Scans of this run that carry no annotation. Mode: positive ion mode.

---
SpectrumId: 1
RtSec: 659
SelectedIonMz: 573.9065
mz_values: [133.0858, 134.0879, 144.0760, 166.0904, 177.1114, 188.1022, 217.1031, 221.1372, 333.1888, 377.2148, 378.2135, 421.2453, 469.3468, 513.3804, 569.3093, 571.4130]
intensity_values: [100, 17, 73, 87, 66, 31, 18, 24, 18, 37, 19, 35, 21, 16, 19, 33]

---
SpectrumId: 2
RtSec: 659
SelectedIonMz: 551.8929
mz_values: [133.0858, 144.0760, 155.0994, 166.0908, 177.1114, 188.1018, 210.1163, 221.1379, 265.1664, 289.1608, 333.1876, 377.2172, 421.2405, 422.2409, 471.3302, 485.3433, 501.3416, 525.2854]
intensity_values: [80, 80, 22, 38, 100, 31, 17, 27, 21, 18, 43, 27, 31, 18, 18, 18, 20, 34]

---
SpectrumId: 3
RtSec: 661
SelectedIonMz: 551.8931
mz_values: [102.0676, 124.0800, 133.0865, 144.0759, 166.0895, 177.1116, 188.1020, 221.1368, 289.1632, 333.1892, 377.2123, 421.2396, 435.2231, 457.3145, 463.2532, 479.2462, 481.2585, 485.3373, 500.3559, 513.3687, 525.2849]
intensity_values: [13, 17, 100, 59, 48, 82, 23, 33, 23, 34, 21, 18, 14, 14, 23, 12, 15, 14, 14, 16, 37]

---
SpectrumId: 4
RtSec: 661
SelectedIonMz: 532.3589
mz_values: [133.0856, 144.0762, 166.0891, 177.1133, 188.1023, 221.1376, 287.1476, 333.1903, 377.2154, 395.2166, 421.2384, 525.2894, 532.3564]
intensity_values: [6, 4, 4, 3, 2, 3, 2, 3, 3, 3, 3, 4, 100]

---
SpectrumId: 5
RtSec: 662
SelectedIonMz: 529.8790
mz_values: [102.0657, 115.9623, 133.0853, 144.0760, 166.0907, 177.1115, 188.1032, 199.0928, 221.1414, 243.1233, 289.1601, 333.1876, 377.2126, 395.2203, 419.2238, 421.2450, 479.2484, 481.2607, 515.3473, 525.2873, 526.2848, 527.3863]
intensity_values: [31, 27, 76, 100, 53, 91, 42, 20, 46, 24, 29, 80, 55, 22, 22, 51, 22, 34, 21, 51, 34, 27]

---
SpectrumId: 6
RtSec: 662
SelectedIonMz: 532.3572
mz_values: [133.0857, 144.0753, 166.0886, 177.1116, 188.1026, 221.1356, 289.1619, 331.1713, 333.1889, 375.1977, 377.2147, 378.2171, 419.2237, 421.2393, 437.2291, 455.3309, 481.2638, 485.3422, 513.3766, 525.2866, 532.3568]
intensity_values: [4, 4, 3, 4, 1, 1, 1, 1, 1, 2, 2, 1, 1, 3, 1, 1, 1, 1, 1, 4, 100]

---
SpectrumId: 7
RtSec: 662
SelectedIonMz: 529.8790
mz_values: [115.9654, 125.0944, 133.0855, 144.0760, 166.0866, 177.1122, 188.1055, 221.1389, 289.1642, 333.1860, 377.2121, 421.2378, 435.2147, 437.2325, 463.2475, 465.2674, 479.2527, 481.2668, 485.3432, 507.2809, 525.2871, 527.3914]
intensity_values: [20, 17, 81, 72, 43, 100, 42, 45, 24, 46, 51, 37, 18, 23, 20, 26, 18, 23, 21, 20, 72, 36]

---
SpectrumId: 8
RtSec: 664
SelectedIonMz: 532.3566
mz_values: [115.9631, 133.0863, 142.9382, 177.1122, 377.2131, 395.2209, 481.2542, 525.2888, 532.3555]
intensity_values: [4, 5, 3, 4, 5, 3, 3, 7, 100]

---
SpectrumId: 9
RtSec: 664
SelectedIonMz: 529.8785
mz_values: [133.0858, 144.0773, 166.0883, 177.1126, 178.1173, 377.2138, 525.2854, 527.3903]
intensity_values: [100, 82, 57, 70, 39, 42, 41, 53]

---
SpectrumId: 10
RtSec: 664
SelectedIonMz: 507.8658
mz_values: [133.0848, 134.0846, 144.0747, 166.0916, 177.1118, 188.0988, 265.1652, 287.1508, 333.1888, 375.1981, 377.2153, 419.2211, 421.2402, 435.2116, 437.2323, 443.2963, 455.3230, 463.2520, 481.2623]
intensity_values: [73, 16, 56, 23, 100, 15, 16, 16, 23, 17, 35, 18, 28, 16, 16, 27, 16, 19, 24]

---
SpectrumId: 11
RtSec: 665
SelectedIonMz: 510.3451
mz_values: [133.0857, 144.0744, 166.0882, 177.1108, 333.1863, 377.2162, 421.2377, 481.2568, 482.2676, 510.3440]
intensity_values: [10, 4, 4, 6, 2, 5, 4, 6, 3, 100]

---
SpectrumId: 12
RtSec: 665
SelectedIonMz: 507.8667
mz_values: [133.0857, 144.0763, 177.1095, 188.1011, 289.1661, 375.1938, 419.2235, 437.2261, 481.2628]
intensity_values: [39, 70, 100, 37, 35, 34, 34, 32, 68]

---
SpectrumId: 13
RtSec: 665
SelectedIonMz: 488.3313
mz_values: [133.0864, 177.1108, 333.1865, 377.2128, 437.2360, 481.2601, 482.2671, 488.3307]
intensity_values: [7, 6, 4, 5, 4, 7, 4, 100]

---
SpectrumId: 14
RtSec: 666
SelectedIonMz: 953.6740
mz_values: [953.6736]
intensity_values: [100]

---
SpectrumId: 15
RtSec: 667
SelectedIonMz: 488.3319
mz_values: [133.0856, 221.1371, 481.2609, 488.3308]
intensity_values: [5, 5, 6, 100]

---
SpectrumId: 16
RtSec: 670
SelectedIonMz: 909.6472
mz_values: [177.1118, 909.6473]
intensity_values: [4, 100]

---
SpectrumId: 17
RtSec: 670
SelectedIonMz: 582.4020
mz_values: [582.4004, 582.9017]
intensity_values: [100, 69]

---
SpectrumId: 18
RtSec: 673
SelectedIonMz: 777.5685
mz_values: [184.0733, 775.5478, 777.5691]
intensity_values: [2, 1, 100]

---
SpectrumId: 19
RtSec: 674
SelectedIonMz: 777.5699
mz_values: [133.0875, 177.1118, 184.0741, 777.5695]
intensity_values: [1, 1, 2, 100]

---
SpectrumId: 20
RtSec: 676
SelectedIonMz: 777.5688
mz_values: [133.0841, 184.0719, 775.5535, 777.5687]
intensity_values: [2, 5, 1, 100]

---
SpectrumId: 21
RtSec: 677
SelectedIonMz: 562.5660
mz_values: [253.2598, 281.2947, 282.2800, 283.2793, 309.3251, 562.5672]
intensity_values: [5, 74, 27, 8, 5, 100]

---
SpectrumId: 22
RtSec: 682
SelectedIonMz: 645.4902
mz_values: [643.4722, 645.4904]
intensity_values: [6, 100]

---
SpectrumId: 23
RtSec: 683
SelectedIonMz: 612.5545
mz_values: [255.2301, 256.2311, 283.2615, 284.2635, 307.3111, 612.5507]
intensity_values: [100, 28, 69, 27, 10, 25]

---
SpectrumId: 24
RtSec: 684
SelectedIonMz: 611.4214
mz_values: [173.1546, 255.2320, 283.2628, 284.2636, 611.4203]
intensity_values: [3, 16, 17, 6, 100]

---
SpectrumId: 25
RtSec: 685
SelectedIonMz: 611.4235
mz_values: [115.1103, 173.1553, 211.0996, 227.2009, 255.2314, 256.2360, 283.2621, 284.2630, 311.2950, 611.4225]
intensity_values: [3, 4, 4, 3, 14, 5, 19, 6, 4, 100]

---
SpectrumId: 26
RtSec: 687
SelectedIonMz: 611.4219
mz_values: [255.2315, 256.2344, 282.2743, 283.2650, 284.2673, 307.3112, 609.4410, 611.4223]
intensity_values: [20, 4, 5, 17, 4, 4, 4, 100]

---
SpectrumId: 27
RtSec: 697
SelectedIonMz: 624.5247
mz_values: [269.2480, 624.5232]
intensity_values: [10, 100]

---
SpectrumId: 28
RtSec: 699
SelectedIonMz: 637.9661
mz_values: [173.1543, 231.1906, 281.2511, 283.2618, 284.2661, 309.2767, 311.2952]
intensity_values: [94, 45, 52, 100, 45, 43, 69]

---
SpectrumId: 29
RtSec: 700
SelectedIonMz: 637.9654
mz_values: [173.1545, 231.1955, 281.2473, 283.2630, 311.2966]
intensity_values: [100, 37, 35, 74, 75]

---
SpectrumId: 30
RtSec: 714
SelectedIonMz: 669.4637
mz_values: [115.1129, 231.1965, 311.2926, 312.2979, 669.4628]
intensity_values: [3, 3, 9, 4, 100]

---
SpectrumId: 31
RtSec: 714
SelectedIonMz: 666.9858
mz_values: [115.1108, 173.1554, 231.1932, 311.2950]
intensity_values: [26, 53, 49, 100]

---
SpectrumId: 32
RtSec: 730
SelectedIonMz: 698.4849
mz_values: [173.1521, 695.5372, 698.4842]
intensity_values: [8, 7, 100]

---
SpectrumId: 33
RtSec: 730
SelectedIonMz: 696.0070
mz_values: [115.1119, 117.0933, 173.1540, 185.1326, 310.2771]
intensity_values: [100, 49, 99, 43, 46]

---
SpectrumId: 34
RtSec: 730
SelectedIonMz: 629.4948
mz_values: [627.4812, 629.4952]
intensity_values: [5, 100]

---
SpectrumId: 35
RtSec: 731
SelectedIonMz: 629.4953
mz_values: [627.4739, 629.4938]
intensity_values: [5, 100]

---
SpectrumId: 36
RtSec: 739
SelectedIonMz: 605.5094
mz_values: [282.2826, 603.4614, 605.5102]
intensity_values: [4, 13, 100]

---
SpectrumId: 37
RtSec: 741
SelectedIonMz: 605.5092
mz_values: [603.4514, 605.5101]
intensity_values: [6, 100]

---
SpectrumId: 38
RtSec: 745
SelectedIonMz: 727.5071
mz_values: [173.1520, 289.2375, 727.5073]
intensity_values: [13, 5, 100]

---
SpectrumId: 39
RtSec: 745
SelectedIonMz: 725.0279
mz_values: [173.1531, 185.1310]
intensity_values: [100, 43]

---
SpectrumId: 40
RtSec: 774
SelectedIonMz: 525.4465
mz_values: [522.5963, 523.4305, 523.5975, 525.4465]
intensity_values: [23, 19, 14, 100]

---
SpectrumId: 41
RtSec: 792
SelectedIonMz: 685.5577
mz_values: [681.9728, 683.5369, 685.5574]
intensity_values: [5, 7, 100]

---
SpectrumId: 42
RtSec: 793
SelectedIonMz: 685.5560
mz_values: [681.9865, 682.5104, 683.5423, 685.5562]
intensity_values: [4, 4, 7, 100]

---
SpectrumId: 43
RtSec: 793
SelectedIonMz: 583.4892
mz_values: [282.2776, 581.4741, 583.4894]
intensity_values: [4, 20, 100]

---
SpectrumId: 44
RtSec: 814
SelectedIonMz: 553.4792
mz_values: [551.4644, 551.6365, 553.4807]
intensity_values: [11, 4, 100]

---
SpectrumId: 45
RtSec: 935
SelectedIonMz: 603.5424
mz_values: [603.5432]
intensity_values: [100]

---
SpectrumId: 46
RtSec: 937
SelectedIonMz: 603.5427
mz_values: [603.5419]
intensity_values: [100]

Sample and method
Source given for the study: Homo sapiens
MS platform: maXis
Sample: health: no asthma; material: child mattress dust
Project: Mattress Dust
